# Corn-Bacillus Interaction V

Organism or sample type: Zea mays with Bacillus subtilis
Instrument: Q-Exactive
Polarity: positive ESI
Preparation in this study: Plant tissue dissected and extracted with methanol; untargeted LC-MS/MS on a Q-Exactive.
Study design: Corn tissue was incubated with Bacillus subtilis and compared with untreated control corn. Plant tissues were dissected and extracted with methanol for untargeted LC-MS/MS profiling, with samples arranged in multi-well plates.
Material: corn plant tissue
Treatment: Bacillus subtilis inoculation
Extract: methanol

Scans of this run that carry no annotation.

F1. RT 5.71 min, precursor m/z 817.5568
81.0708 5
102.0686 4
117.0921 4
451.2135 8
465.2282 8
466.2329 8
495.2724 6
538.2570 30
539.2646 100
540.2681 36
591.4952 11
592.4990 6
688.6459 5
817.5630 52

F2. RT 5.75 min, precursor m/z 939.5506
497.1806 22
498.1835 11
556.1959 100
557.1968 53
558.1964 19
569.2043 10
570.2067 6
573.2477 6
597.2018 7
629.2250 81
630.2276 49
631.2255 17
661.2518 27
662.2540 17

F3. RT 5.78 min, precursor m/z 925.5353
525.2137 56
526.2155 50
527.2136 31
543.2242 34
544.2244 28
555.1899 23
556.1951 100
557.1972 47
587.2130 18
588.2196 18
629.2248 74
630.2266 43
646.2245 21
647.2297 20

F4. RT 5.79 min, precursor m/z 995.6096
83.0863 14
516.2250 14
517.2322 20
533.2285 14
566.2523 56
567.2664 17
603.2234 30
621.2328 80
622.2392 31
635.2502 49
636.2514 21
653.2610 100
654.2665 50
685.2914 30

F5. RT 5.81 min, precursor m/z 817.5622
95.0864 4
102.0687 4
117.0923 5
451.2126 8
465.2291 11
466.2363 7
495.2844 4
538.2567 29
539.2648 100
540.2677 34
541.2811 4
591.5074 4
688.6475 4
817.5638 42

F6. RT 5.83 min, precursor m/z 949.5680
495.2428 17
566.2615 12
595.2364 14
596.2236 15
597.2457 13
611.2580 12
621.2371 14
627.2576 12
629.2612 26
639.2426 24
670.2629 56
671.2702 100
672.2746 41
949.5673 17

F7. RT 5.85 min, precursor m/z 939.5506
497.1816 17
498.1831 9
524.1815 7
556.1957 91
557.1971 54
558.1968 14
569.2005 9
573.2525 6
629.2253 100
630.2277 58
631.2250 18
661.2527 34
662.2557 20
663.2652 6

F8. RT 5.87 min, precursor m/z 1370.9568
327.0778 5
383.1410 20
439.2032 51
440.2069 15
495.2659 100
496.2695 37
551.3284 51
552.3316 21
607.3912 55
608.3950 27
663.4540 88
664.4576 45
665.4597 10
708.5114 9

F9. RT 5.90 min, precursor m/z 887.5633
459.2159 38
473.2336 46
515.2427 37
533.2549 94
534.2570 34
548.2509 35
575.2677 100
591.2609 45
592.2657 44
593.2765 73
594.2766 36
608.2581 52
609.2659 63
887.5600 50

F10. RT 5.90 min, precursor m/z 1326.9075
327.0776 11
383.1408 31
384.1442 9
439.2033 55
440.2072 26
495.2660 100
496.2694 44
551.3288 48
552.3312 24
553.3453 6
607.3914 47
608.3941 25
663.4542 29
664.4580 23

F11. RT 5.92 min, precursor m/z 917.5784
479.2446 7
493.2608 5
537.2492 7
547.2335 4
551.2652 100
552.2698 60
553.2745 13
579.2619 7
607.2556 5
621.2726 9
622.2760 4
639.2820 21
640.2853 9
917.5785 9

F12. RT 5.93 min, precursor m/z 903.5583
503.2449 63
504.2478 27
521.2589 27
537.2509 52
538.2554 71
547.2474 25
565.2582 59
566.2618 33
592.2675 25
606.2430 26
607.2543 42
624.2765 27
625.2645 100
626.2673 40

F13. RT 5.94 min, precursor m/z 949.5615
495.2469 20
579.2306 15
581.2486 15
607.2274 14
611.2583 14
628.2642 17
629.2612 34
630.2746 14
639.2458 45
640.2610 21
670.2634 70
671.2710 100
672.2728 39
859.5495 15

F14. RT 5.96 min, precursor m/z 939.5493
497.1804 19
498.1824 9
524.1800 7
556.1958 100
557.1965 54
558.1953 17
569.2055 8
573.2571 6
629.2249 93
630.2279 51
631.2278 16
661.2527 25
662.2563 18
939.5607 7

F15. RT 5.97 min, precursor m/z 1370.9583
327.0808 5
383.1389 21
439.2038 55
440.2090 22
495.2665 100
496.2715 36
551.3289 49
552.3320 23
607.3922 52
608.4094 26
663.3518 5
663.4540 100
664.4587 49
665.4699 5

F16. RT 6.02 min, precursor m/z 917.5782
479.2437 8
503.2459 10
537.2492 8
551.2653 100
552.2701 61
553.2742 15
565.2454 8
579.2616 13
607.2552 8
621.2718 27
622.2748 12
639.2819 36
640.2861 17
917.5779 13

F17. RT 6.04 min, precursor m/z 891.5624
423.2180 91
424.2224 40
495.2407 21
496.2477 25
527.2642 19
539.2413 100
569.2732 31
570.2620 33
571.2551 80
572.2587 30
612.2572 75
613.2644 91
614.2675 31
891.5616 17

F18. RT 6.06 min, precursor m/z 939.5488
497.1819 23
498.1837 11
556.1956 100
557.1978 51
558.1969 14
569.2048 9
570.2086 6
597.2032 7
629.2246 97
630.2277 60
631.2258 22
661.2517 24
662.2530 15
663.2565 6

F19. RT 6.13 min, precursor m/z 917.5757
503.2451 32
551.2659 94
552.2711 66
565.2440 31
579.2612 48
580.2634 23
581.2394 74
599.2504 58
607.2541 30
621.2711 47
639.2814 100
640.2846 43
859.5377 42
917.5776 36

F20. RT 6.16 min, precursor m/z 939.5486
497.1815 16
498.1840 9
527.2053 19
556.1957 100
557.1982 55
558.1964 18
569.2039 8
570.2057 6
597.1985 7
629.2247 82
630.2272 48
631.2262 17
661.2509 21
662.2537 12

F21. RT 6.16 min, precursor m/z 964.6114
539.2357 9
549.2100 7
567.2351 10
571.2680 16
581.2394 100
582.2449 30
599.2492 58
600.2523 24
622.2488 9
653.2696 6
859.5364 35
860.5463 23
877.5519 21
878.5629 12

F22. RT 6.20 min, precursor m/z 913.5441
445.1997 21
459.2137 13
473.2314 43
474.2357 20
495.2387 40
496.2449 16
517.2209 100
518.2262 74
519.2331 24
591.2576 64
592.2626 26
635.2476 52
636.2503 26
913.5445 27

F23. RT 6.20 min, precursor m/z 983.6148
475.2119 13
476.2290 11
535.2464 12
536.2468 9
547.2344 32
548.2397 24
549.2541 9
575.2373 9
607.2551 100
608.2604 83
609.2665 21
705.3378 6
886.5633 19
887.5798 11

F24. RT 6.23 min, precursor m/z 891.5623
423.2178 41
424.2220 17
496.2467 10
509.2132 10
539.2413 100
569.2619 14
570.2444 19
571.2543 43
572.2578 15
612.2576 47
613.2638 59
614.2673 20
615.2606 10
891.5638 11

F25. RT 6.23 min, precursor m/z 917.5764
503.2440 70
504.2483 23
551.2675 38
552.2715 41
565.2449 62
579.2610 61
580.2645 34
581.2399 52
599.2507 26
607.2554 43
639.2818 100
640.2849 45
859.5372 33
917.5768 48

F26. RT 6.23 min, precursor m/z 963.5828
551.2183 19
581.2397 44
593.2505 18
599.2486 30
603.2203 24
621.2438 18
635.2506 61
636.2528 28
645.2452 18
653.2606 100
654.2676 35
685.2842 31
859.5500 17
923.5512 18

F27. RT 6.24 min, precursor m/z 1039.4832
459.2178 10
460.2323 6
461.2397 7
492.2584 2
533.2543 58
534.2576 23
592.2675 23
593.2756 100
594.2799 42
595.2924 3
871.5743 19
872.5751 16
873.5959 2

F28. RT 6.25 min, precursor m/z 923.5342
537.2260 64
538.2290 25
551.2051 76
552.2083 31
569.2145 14
595.1946 18
596.1980 8
601.2416 12
613.2437 9
627.2208 14
645.2311 100
646.2343 45
647.2357 7
923.5349 40

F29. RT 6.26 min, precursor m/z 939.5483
497.1817 22
498.1832 9
556.1955 100
557.1976 51
558.1968 16
569.2037 8
601.2308 17
602.2321 18
603.2313 10
629.2250 92
630.2274 49
631.2258 17
661.2511 24
662.2534 13

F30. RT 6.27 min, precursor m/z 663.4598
289.1016 7
327.0781 39
345.1674 17
383.1411 57
384.1469 13
439.2031 69
440.2077 34
495.2652 95
496.2720 35
551.3273 100
552.3304 45
607.3915 52
608.3958 26
663.4679 17

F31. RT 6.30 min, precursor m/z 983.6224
475.2204 17
476.2271 7
535.2407 15
547.2316 30
548.2491 21
549.2572 6
575.2308 5
576.2438 5
607.2551 100
608.2606 64
609.2755 8
675.2418 6
886.5721 19
887.5805 6

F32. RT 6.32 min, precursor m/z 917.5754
465.2289 33
503.2439 100
504.2472 41
521.2545 38
552.2728 40
565.2448 90
566.2487 33
579.2610 90
580.2640 47
607.2562 45
639.2817 92
640.2855 44
885.5520 27
917.5764 42

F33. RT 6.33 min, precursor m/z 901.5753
485.2335 14
515.2435 16
531.2388 52
532.2421 20
545.2177 26
559.2342 23
563.2662 42
564.2694 16
591.2603 100
592.2639 43
605.2393 43
606.2427 18
623.2861 31
624.2892 13

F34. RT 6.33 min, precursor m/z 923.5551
522.2023 3
537.2258 100
538.2290 40
539.2325 5
551.2045 10
552.2076 4
556.1912 2
569.2086 2
613.2427 10
614.2452 5
629.2246 2
645.2648 22
646.2694 10
923.5593 16

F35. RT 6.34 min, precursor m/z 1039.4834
459.2255 5
460.2299 4
461.2404 5
533.2542 46
534.2576 19
592.2673 20
593.2758 100
594.2803 38
595.2926 7
871.5732 17
872.5727 11
873.5945 6

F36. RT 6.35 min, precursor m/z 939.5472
497.1809 17
525.2171 17
526.2169 13
556.1949 94
557.1970 50
558.1949 15
601.2293 50
602.2324 47
603.2305 25
629.2246 100
630.2272 57
631.2260 18
661.2502 24
662.2540 15

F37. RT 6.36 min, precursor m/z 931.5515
493.2299 9
551.2425 9
565.2451 99
566.2499 100
567.2555 25
593.2509 13
594.2607 9
595.2660 9
621.2348 16
622.2554 11
623.2631 12
653.2605 47
654.2673 31
655.2847 12

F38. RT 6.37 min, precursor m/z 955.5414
198.9745 36
513.1766 69
514.1906 31
523.1747 41
555.1876 100
556.1896 49
572.1884 61
573.1949 45
617.2376 30
627.2076 79
628.2140 38
645.2183 81
646.2244 46
677.2454 76

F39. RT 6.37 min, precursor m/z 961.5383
539.2420 100
540.2449 41
547.2056 12
561.2289 10
579.2240 36
580.2244 22
623.2100 34
624.2267 15
651.2039 25
653.2695 6
682.2388 11
683.2371 6
893.5508 22
894.5746 16

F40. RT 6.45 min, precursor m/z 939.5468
497.1811 17
525.2180 15
526.2164 15
556.1954 100
557.1973 53
558.1964 14
601.2299 54
602.2325 51
603.2310 27
629.2252 95
630.2273 53
631.2260 17
661.2509 26
662.2539 14

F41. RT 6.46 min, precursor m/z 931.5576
493.2232 8
517.2241 6
537.2547 5
561.2116 6
565.2447 100
566.2503 80
567.2547 21
593.2393 15
594.2426 6
621.2335 12
622.2393 5
653.2606 56
654.2637 26
655.2710 7

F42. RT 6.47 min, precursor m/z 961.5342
539.2415 100
540.2429 41
541.2457 5
547.1989 11
548.2078 5
561.2355 14
579.2221 35
580.2318 14
623.2108 36
624.2236 15
651.2224 22
652.2249 16
682.2396 15
893.5775 14

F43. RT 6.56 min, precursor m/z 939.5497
497.1814 20
498.1836 8
524.1664 5
556.1956 100
557.1980 52
558.1968 16
569.2038 8
570.2068 6
597.2001 5
629.2252 86
630.2275 51
631.2258 16
661.2518 21
662.2542 11

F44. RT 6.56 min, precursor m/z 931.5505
493.2248 7
561.2256 10
565.2448 100
566.2508 91
567.2556 22
593.2374 12
594.2433 7
620.2263 15
621.2316 22
623.2528 13
625.2689 9
653.2618 48
654.2646 23
655.2744 20

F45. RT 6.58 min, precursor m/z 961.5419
510.2078 2
539.1649 4
539.2416 100
540.2444 42
541.2526 4
561.2256 17
562.2382 7
615.2667 3
616.2756 2
619.2402 3
893.5663 12
894.5629 3

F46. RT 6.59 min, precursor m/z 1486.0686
539.2418 100
540.2450 29
893.5587 12
894.5606 7

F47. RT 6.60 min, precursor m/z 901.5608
517.2225 28
531.2402 38
532.2438 14
545.2177 52
546.2206 21
559.2336 15
563.2700 37
564.2725 17
591.2614 60
592.2647 27
605.2390 53
606.2408 21
623.2684 100
624.2711 46

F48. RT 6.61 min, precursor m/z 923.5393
537.2260 88
538.2294 35
539.2373 6
551.2052 17
552.2193 6
569.2311 6
595.1947 24
596.1982 10
613.2439 10
627.2203 7
645.2505 100
646.2350 42
647.2372 8
923.5410 39

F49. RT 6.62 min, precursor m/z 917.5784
503.2441 84
504.2475 35
521.2548 32
552.2723 40
565.2446 69
579.2606 80
580.2640 39
607.2547 48
621.2715 56
639.2817 100
640.2850 45
885.5529 39
886.5562 32
917.5780 42

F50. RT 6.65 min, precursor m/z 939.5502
497.1810 16
498.1838 7
524.1660 5
556.1956 100
557.1978 53
558.1960 16
569.2025 8
570.2098 5
597.2020 5
629.2255 64
630.2277 37
631.2264 12
661.2521 15
662.2556 8

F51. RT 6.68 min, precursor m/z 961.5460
510.2135 4
539.1639 4
539.2415 100
540.2449 38
541.2488 5
561.2237 17
562.2274 6
615.2546 8
616.2728 3
619.2308 6
893.5560 15
894.5567 10
915.5555 4
916.5610 3

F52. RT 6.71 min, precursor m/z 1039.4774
91.0582 4
109.9596 3
243.1661 3
533.2541 79
534.2542 30
592.2656 28
593.2758 100
594.2808 32
595.2965 4
646.0983 4
871.5752 64
872.5762 33
873.5793 5
938.2088 4

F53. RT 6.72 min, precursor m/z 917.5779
465.2284 29
503.2443 100
504.2475 38
521.2557 33
552.2725 47
565.2444 75
579.2604 75
580.2643 39
607.2546 50
621.2706 51
639.2814 79
640.2847 37
885.5522 36
886.5542 31

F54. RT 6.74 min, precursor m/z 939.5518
497.1813 16
498.1847 9
524.1653 5
556.1956 100
557.1976 52
558.1964 17
569.2042 8
570.2084 6
597.2051 5
629.2255 84
630.2281 47
631.2272 14
661.2527 17
662.2537 11

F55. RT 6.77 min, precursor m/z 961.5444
510.2117 3
539.2415 100
540.2449 41
541.2488 4
560.2252 2
561.2230 18
562.2277 7
615.2574 5
619.2307 6
893.5564 10
894.5602 10
895.5823 2
915.5549 3
916.5514 2

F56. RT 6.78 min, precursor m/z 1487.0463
539.2415 100
540.2448 47
541.2483 8
615.2567 5
616.2598 3
893.5554 12
894.5589 12
895.5579 4

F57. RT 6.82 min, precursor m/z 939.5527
497.1810 20
498.1826 9
524.1650 5
556.1958 100
557.1979 55
558.1961 16
569.2036 8
570.2100 7
629.2254 89
630.2281 56
631.2257 16
661.2525 21
662.2578 11
939.5640 5

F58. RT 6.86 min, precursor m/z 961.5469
510.2088 2
539.1629 4
539.2415 100
540.2448 38
541.2491 6
561.2234 16
562.2275 7
615.2685 4
619.2408 4
620.2405 2
893.5584 11
894.5570 8
895.5754 2
915.5611 4

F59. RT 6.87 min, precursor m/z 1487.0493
510.2031 2
539.2418 100
540.2446 46
541.2481 8
615.2586 8
616.2600 3
893.5560 20
894.5591 17
895.5649 5

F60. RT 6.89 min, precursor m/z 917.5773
465.2291 33
503.2441 100
504.2472 40
521.2549 36
547.2342 35
552.2719 48
565.2449 69
579.2604 74
580.2646 36
607.2547 88
639.2819 72
885.5517 63
886.5549 45
917.5782 33

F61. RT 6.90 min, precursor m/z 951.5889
495.2491 28
538.2216 39
539.2269 44
540.2387 9
580.2402 12
581.2470 27
597.2350 100
598.2373 53
613.2759 13
614.2744 13
641.2724 13
672.2854 22
673.2994 13
859.5472 13

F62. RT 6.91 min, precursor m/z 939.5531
497.1813 17
498.1831 9
556.1956 100
557.1978 51
558.1957 16
569.2033 8
570.2187 10
585.2474 13
629.2264 80
630.2282 46
631.2249 13
661.2585 32
662.2611 17
939.5626 12

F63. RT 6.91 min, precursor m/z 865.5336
81.0708 5
459.2185 12
460.2325 8
461.2383 8
519.2479 5
533.2546 100
534.2578 36
535.2681 5
592.2684 30
593.2758 96
594.2783 36
595.2933 7
865.5251 40

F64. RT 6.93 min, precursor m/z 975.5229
525.2271 12
526.2380 5
553.2211 100
554.2242 45
555.2388 5
575.2033 15
576.2149 6
597.2162 2
629.2370 10
633.2145 2
907.5526 8
908.5544 7
929.5308 5

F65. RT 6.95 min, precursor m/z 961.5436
539.1660 4
539.2417 100
540.2451 38
541.2568 4
561.2249 18
562.2300 6
615.2708 5
619.2443 4
893.5557 11
894.5641 9
915.5527 5

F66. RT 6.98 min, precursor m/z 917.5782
503.2440 100
504.2478 35
547.2346 36
551.2656 36
552.2731 49
565.2440 68
579.2599 81
580.2637 35
607.2543 70
639.2816 80
640.2851 33
885.5535 52
886.5525 41
917.5765 35
